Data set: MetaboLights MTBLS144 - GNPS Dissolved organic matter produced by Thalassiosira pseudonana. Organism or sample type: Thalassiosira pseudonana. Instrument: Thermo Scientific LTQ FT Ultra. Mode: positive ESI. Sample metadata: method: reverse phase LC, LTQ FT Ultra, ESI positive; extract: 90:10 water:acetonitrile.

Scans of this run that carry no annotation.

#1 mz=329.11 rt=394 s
110.111,259|115.075,61|
122.061,398|123.084,199|
124.058,122|137.078,277|
138.175,49|139.137,915|
140.088,59|149.104,132|
163.043,78|165.166,68|
167.110,894|168.123,67|
170.045,401|174.089,42|
185.152,42|191.145,84|
192.074,75|205.121,65|
206.081,49|213.154,112|
219.202,118|221.211,68|
222.149,78|249.086,73|
250.137,141|251.058,56|
253.113,555|254.107,77|
281.119,138|282.075,46|
283.069,59|286.862,145|
287.838,999|299.064,220

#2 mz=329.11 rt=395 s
110.106,204|115.008,56|
122.102,336|123.052,142|
124.075,139|137.054,276|
139.108,847|140.107,51|
144.118,47|149.053,109|
150.130,43|163.048,91|
164.107,42|167.091,849|
168.140,86|170.045,356|
171.093,48|191.115,63|
192.134,67|205.124,68|
206.096,47|213.045,109|
219.124,107|221.193,69|
222.172,73|236.105,71|
250.068,124|251.126,57|
253.065,576|254.194,84|
281.010,135|282.965,48|
286.709,142|287.270,86|
287.803,999|298.978,181

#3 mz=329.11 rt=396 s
110.106,171|114.998,57|
116.134,68|122.066,377|
123.129,170|124.062,144|
137.132,281|138.112,37|
139.101,825|148.102,61|
149.112,118|163.073,82|
165.140,48|167.113,871|
168.084,50|170.070,379|
191.163,70|192.064,54|
204.096,36|205.142,48|
206.143,56|213.071,115|
219.145,117|221.175,65|
222.157,95|236.080,44|
249.107,46|250.122,107|
251.201,64|253.125,531|
254.143,63|281.141,132|
283.157,32|286.866,180|
287.823,999|299.102,203

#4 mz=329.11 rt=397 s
110.064,165|115.022,45|
116.105,48|122.124,316|
123.071,141|124.121,119|
137.081,208|139.090,695|
140.150,47|149.107,81|
163.062,71|165.070,37|
167.050,707|168.143,66|
170.048,341|177.116,42|
191.046,51|192.172,50|
204.108,32|205.127,62|
206.080,54|213.069,89|
219.092,102|220.163,35|
221.132,39|222.182,74|
250.068,112|251.105,60|
253.089,438|254.099,71|
281.005,130|283.006,65|
286.880,189|287.745,999|
299.119,180|300.980,30

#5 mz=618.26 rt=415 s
189.070,64|219.069,30|
272.969,14|328.760,12|
365.066,111|382.735,23|
388.978,100|391.443,16|
394.979,56|406.329,25|
407.074,86|412.937,17|
471.678,11|480.284,20|
480.895,14|486.822,11|
514.120,11|526.147,21|
528.692,16|529.331,16|
534.756,13|539.055,12|
547.014,23|562.337,14|
565.070,103|570.655,57|
571.780,111|572.613,24|
574.371,11|580.488,13|
581.208,19|582.425,770|
583.028,999|585.494,14

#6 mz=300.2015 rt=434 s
89.076,613|133.053,999|
140.987,13|151.121,15|
177.031,560|183.098,13|
195.080,163|221.077,38|
237.078,17|239.078,186|
241.072,40|245.269,11|
252.986,37|254.136,17|
254.981,284|256.851,33|
258.059,27|258.902,79|
259.969,36|263.175,11|
264.243,23|265.156,23

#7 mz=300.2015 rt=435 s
89.096,590|133.088,999|
141.142,12|151.156,12|
175.194,12|177.103,501|
183.079,23|195.112,189|
221.099,57|223.264,12|
237.148,11|239.125,189|
240.983,55|252.933,42|
253.940,23|254.984,228|
255.720,24|257.232,15|
257.994,34|258.945,72|
259.843,30|263.088,11|
265.091,26|268.798,12

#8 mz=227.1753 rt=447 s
96.092,46|98.124,13|
100.114,999|110.088,77|
117.136,84|122.129,22|
127.079,295|139.056,378|
185.016,34|185.864,21|
192.020,20|209.171,23

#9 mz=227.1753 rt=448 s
83.113,137|84.078,22|
96.114,148|110.029,238|
117.145,248|127.111,796|
139.021,999|159.016,19|
168.109,27|181.121,17|
184.988,47|185.971,40|
191.159,32|192.196,73|
199.168,12|209.250,108|
227.177,46

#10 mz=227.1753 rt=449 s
82.118,28|94.120,24|
96.116,143|101.043,12|
110.056,269|117.159,227|
122.109,45|127.086,741|
128.085,14|139.071,999|
159.106,17|167.105,16|
168.195,21|181.097,12|
184.905,50|185.944,51|
191.169,24|192.100,88|
209.149,77

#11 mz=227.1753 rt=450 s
83.108,52|96.106,44|
100.134,999|101.040,10|
110.073,69|122.069,13|
127.082,251|139.058,353|
184.916,16|185.957,20|
191.238,15|192.066,25|
209.191,34

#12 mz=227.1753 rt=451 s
82.090,25|96.134,131|
98.087,32|100.927,23|
110.029,221|117.157,222|
122.014,63|127.117,755|
139.048,999|154.998,11|
159.071,14|167.080,12|
181.144,23|183.109,18|
184.980,63|185.950,60|
191.231,42|192.091,61|
199.101,10|209.112,84

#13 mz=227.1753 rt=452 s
83.097,121|96.103,149|
98.102,25|100.989,36|
107.059,10|110.038,207|
122.129,43|127.085,747|
128.098,20|139.068,999|
152.188,11|155.044,13|
159.050,24|168.996,15|
181.234,18|184.899,76|
186.132,64|191.157,29|
192.087,115|195.241,10|
198.042,13|199.026,12

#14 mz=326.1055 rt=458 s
112.075,999|212.007,57|
213.060,36|227.280,29|
246.271,35|253.066,14|
265.035,81|268.141,147|
269.109,666|270.141,53|
271.084,13|279.063,44|
280.070,25|280.951,81|
282.077,10|282.777,27|
283.969,49|284.836,174|
285.766,45|288.932,16|
290.171,10|290.852,30|
297.025,15|298.175,12|
301.700,14

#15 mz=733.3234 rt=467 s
215.168,61|243.056,483|
245.003,476|262.999,142|
339.998,164|355.978,197|
357.099,124|358.082,532|
360.207,57|378.011,158|
425.224,69|451.206,90|
453.097,183|455.194,104|
467.085,55|469.103,229|
471.143,584|472.145,142|
473.175,359|487.132,870|
488.260,97|491.078,687|
492.173,111|553.982,139|
555.160,174|572.164,442|
582.102,420|583.979,63|
600.133,999|601.013,139|
602.375,66|685.780,54|
686.478,62|686.999,89|
687.922,143|697.011,202

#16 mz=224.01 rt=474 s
103.118,11|105.111,70|
121.055,18|135.079,39|
143.101,11|145.122,42|
147.133,150|148.983,74|
161.071,939|163.113,57|
165.047,70|167.018,17|
176.972,60|178.124,50|
179.014,999|180.062,134|
180.955,167|181.938,107|
182.891,751|187.191,16|
188.119,18|189.056,165|
193.238,25|194.202,32|
195.161,23|199.125,20|
201.146,11|207.065,10

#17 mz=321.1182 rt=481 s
218.976,20|232.070,24|
232.759,19|243.223,35|
244.151,31|252.788,13|
255.905,15|256.814,21|
258.231,11|260.918,999|
262.093,18|266.144,18|
270.048,15|273.794,115|
275.021,94|276.035,10|
276.841,40|277.715,29|
278.875,93|279.818,299|
280.919,23|285.058,64|
289.055,36|290.363,20|
291.001,11

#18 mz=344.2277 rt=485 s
131.103,18|133.078,999|
177.049,310|195.077,32|
221.046,140|239.154,151|
265.185,26|283.116,165|
297.002,26|298.056,15|
298.995,12|300.896,13|
301.899,13|302.873,42|
309.005,75|312.356,13

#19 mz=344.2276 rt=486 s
130.970,28|133.090,999|
177.050,371|195.227,36|
221.068,136|239.099,170|
265.118,19|271.068,12|
278.929,10|283.156,198|
297.141,13|298.911,12|
300.952,15|301.817,23|
302.855,68|307.246,12|
309.161,64

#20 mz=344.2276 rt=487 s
131.147,23|133.122,999|
177.090,365|195.091,29|
221.078,159|239.157,203|
255.045,12|265.011,36|
279.198,11|283.093,168|
297.025,12|297.980,20|
299.141,29|300.187,13|
301.078,18|302.992,51|
307.224,15|309.181,57

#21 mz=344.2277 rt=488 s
130.986,17|133.058,999|
161.069,12|163.209,11|
177.024,342|195.116,31|
221.111,153|223.103,14|
239.049,211|242.775,13|
252.193,10|255.031,19|
264.974,14|272.696,13|
282.322,10|283.131,176|
285.198,15|297.118,15|
298.103,25|298.959,33|
299.823,15|301.188,10|
301.860,14|302.805,84|
303.318,13|309.039,94|
310.995,11|311.708,14|
314.989,15|320.016,21

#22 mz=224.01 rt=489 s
102.990,14|104.985,107|
107.068,34|117.070,44|
120.992,20|123.124,11|
135.146,13|138.886,15|
147.115,54|149.174,48|
150.023,25|151.184,15|
153.147,10|159.130,11|
161.014,64|162.204,25|
163.166,163|164.030,45|
165.014,41|167.054,67|
167.823,11|177.224,66|
178.109,43|179.075,48|
180.990,115|182.007,140|
182.925,999|184.042,38|
186.897,30|189.183,14|
191.945,14|195.081,47|
199.064,29|200.832,28

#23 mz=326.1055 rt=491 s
112.051,999|183.170,12|
195.222,10|213.031,31|
237.166,15|246.035,41|
256.904,13|264.975,49|
266.032,17|266.843,10|
268.144,100|269.107,419|
270.114,35|279.204,12|
280.080,12|280.894,19|
282.864,18|283.824,62|
284.898,85|285.853,13|
290.032,24|295.682,23|
296.260,10

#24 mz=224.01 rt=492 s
105.059,95|112.139,17|
125.126,11|127.123,11|
139.058,15|149.006,83|
150.098,13|151.021,29|
161.176,36|161.922,14|
163.046,105|164.163,25|
165.955,22|167.122,46|
177.053,98|178.068,64|
179.112,58|180.073,42|
180.947,178|182.012,153|
182.933,999|183.982,40|
187.156,22|188.187,24|
192.880,20|199.067,19

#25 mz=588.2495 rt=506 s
171.133,24|188.993,301|
221.101,16|230.884,53|
298.795,36|359.030,74|
364.948,33|377.185,61|
408.972,11|440.683,12|
457.199,10|470.322,11|
498.202,11|509.053,14|
521.023,11|531.343,13|
535.071,16|540.890,49|
541.937,38|542.749,19|
546.529,10|551.373,20|
552.986,999|557.306,11

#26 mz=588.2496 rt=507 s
170.987,36|189.055,308|
221.048,17|231.040,40|
298.987,12|359.175,64|
365.108,40|376.103,65|
376.802,224|382.383,15|
499.173,11|535.093,22|
540.823,41|541.891,27|
542.971,17|544.229,11|
552.046,13|552.946,999|
553.515,18

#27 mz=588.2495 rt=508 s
171.048,30|187.956,12|
189.041,380|220.996,30|
230.939,71|293.112,11|
299.096,10|359.030,72|
365.251,30|375.341,15|
375.934,37|376.665,321|
383.001,12|427.259,10|
441.121,13|456.299,14|
458.213,17|463.886,13|
497.954,18|507.238,24|
535.070,21|540.938,57|
541.911,24|547.218,14|
549.803,11|551.078,31|
552.474,272|553.013,999

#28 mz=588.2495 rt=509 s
171.151,21|188.982,294|
221.005,23|231.002,23|
294.118,12|298.673,18|
315.841,13|328.138,21|
359.104,55|362.093,13|
364.960,34|376.704,290|
423.229,15|439.107,14|
441.297,16|442.254,17|
456.460,12|462.896,14|
474.528,17|480.125,14|
505.839,19|506.849,17|
509.789,11|512.605,11|
521.659,15|526.165,16|
526.908,12|533.694,11|
534.499,22|540.907,58|
541.961,34|542.714,28|
545.866,15|550.972,15|
552.295,65|553.044,999

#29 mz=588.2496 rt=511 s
170.995,42|189.117,298|
231.049,54|311.153,31|
312.175,42|358.949,62|
371.165,34|373.089,38|
376.435,139|377.102,128|
399.417,52|413.357,42|
422.792,30|440.233,37|
441.388,99|486.108,53|
505.826,33|507.117,66|
522.177,30|535.049,33|
539.485,59|540.543,31|
541.056,269|541.786,260|
542.772,87|543.411,40|
546.658,139|547.209,38|
547.937,31|548.979,115|
550.220,38|551.380,171|
552.093,119|552.939,999|
555.769,44|558.203,32

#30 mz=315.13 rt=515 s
175.011,13|185.034,347|
186.157,28|195.016,20|
213.051,93|225.171,10|
241.068,999|242.019,98|
251.213,10|267.123,146|
268.130,15|269.022,18|
270.844,15|273.166,16|
273.957,82|278.992,19

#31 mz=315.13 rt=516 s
168.218,11|175.014,23|
185.064,287|186.078,21|
195.094,14|213.007,69|
225.233,16|241.045,999|
242.084,70|254.928,16|
267.107,154|268.016,36|
268.953,20|269.866,16|
271.714,12|272.802,69|
273.854,134|274.800,18|
278.979,20

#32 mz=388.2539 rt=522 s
117.100,11|133.063,999|
175.089,39|177.024,630|
179.172,11|195.050,41|
221.027,222|223.054,16|
239.125,62|265.013,225|
267.127,16|283.108,361|
299.233,12|309.136,64|
326.200,11|327.165,397|
341.128,24|341.946,17|
343.040,16|344.994,26|
345.874,25|346.884,93|
347.800,23|351.016,17|
353.016,170|356.850,13

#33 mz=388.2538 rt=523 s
131.063,13|133.068,999|
175.143,40|177.062,630|
195.103,38|218.948,15|
221.050,171|223.225,22|
239.134,60|265.026,132|
283.058,317|299.131,10|
308.940,50|327.147,296|
336.190,13|340.981,20|
341.982,30|345.091,12|
345.884,13|346.846,29|
351.198,11|353.105,144|
359.099,11

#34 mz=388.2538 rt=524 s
131.100,28|133.089,999|
157.009,15|161.016,12|
175.097,29|177.061,707|
179.192,13|195.230,39|
218.981,13|221.150,230|
231.019,15|239.085,64|
256.114,23|265.059,212|
283.141,326|285.274,12|
289.110,16|309.194,40|
323.060,14|325.258,14|
327.102,368|327.832,11|
328.994,25|330.855,11|
341.155,26|342.042,46|
343.143,39|345.115,40|
345.971,32|346.956,86|
350.042,12|351.285,25|
351.897,11|353.003,163|
356.878,19|360.973,10

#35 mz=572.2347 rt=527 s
166.092,54|223.135,63|
247.106,38|262.154,22|
265.033,16|274.699,12|
275.246,121|280.066,362|
293.136,47|303.968,123|
332.065,325|343.196,17|
343.991,62|350.063,56|
361.178,206|388.959,999|
407.005,59|409.948,11|
434.095,23|440.122,15|
456.083,35|456.962,16|
463.182,13|478.178,12|
490.326,18|491.010,29|
507.468,20|508.117,368|
509.148,12|524.712,20|
526.040,40|526.866,19|
529.694,20|530.845,41|
536.124,440|542.366,13

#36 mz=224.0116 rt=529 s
105.067,19|111.951,74|
139.139,26|149.076,97|
150.043,19|161.201,22|
162.211,13|163.066,95|
167.125,14|177.157,82|
178.155,61|179.099,50|
180.108,19|181.012,126|
181.959,148|182.853,999|
184.049,22|187.120,26|
188.134,22|192.997,17|
194.023,16|195.124,23|
196.187,20|199.181,12|
201.145,13

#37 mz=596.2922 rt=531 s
281.180,26|316.020,232|
369.213,36|370.154,25|
387.070,191|397.062,62|
414.994,999|447.160,11|
550.068,18|560.011,17

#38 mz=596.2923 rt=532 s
270.235,13|281.087,31|
302.117,10|316.084,207|
328.059,12|369.142,38|
370.160,18|387.031,190|
397.117,83|415.062,999|
428.884,19|429.897,18|
430.928,26|447.049,17|
482.993,10|548.978,10|
549.903,12|550.848,11|
560.159,27

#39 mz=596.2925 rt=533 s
270.173,18|281.149,33|
282.914,59|316.080,260|
316.989,24|369.186,29|
370.234,44|371.229,12|
387.144,252|397.088,102|
413.133,21|415.077,999|
419.128,20|427.933,18|
428.883,91|429.922,128|
430.944,253|445.947,10|
447.050,40|448.104,43|
448.817,16|449.372,15|
464.213,10|464.905,15|
474.061,11|512.145,43|
522.832,13|550.367,16|
551.036,19|555.523,13|
557.252,12|558.978,21|
560.164,17|561.685,13

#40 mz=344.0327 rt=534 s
183.062,51|184.213,57|
185.144,169|211.168,61|
212.237,120|213.036,249|
229.130,265|230.121,367|
231.266,66|243.140,226|
244.183,79|248.285,51|
258.909,59|260.288,79|
269.149,65|271.757,51|
279.231,39|280.146,58|
281.066,83|283.035,57|
284.086,41|290.902,82|
296.976,245|298.147,76|
299.264,67|300.016,40|
301.898,122|302.897,999|
307.032,87|308.032,51|
309.144,97|312.801,69|
313.345,59|314.689,81|
323.145,50|326.033,36
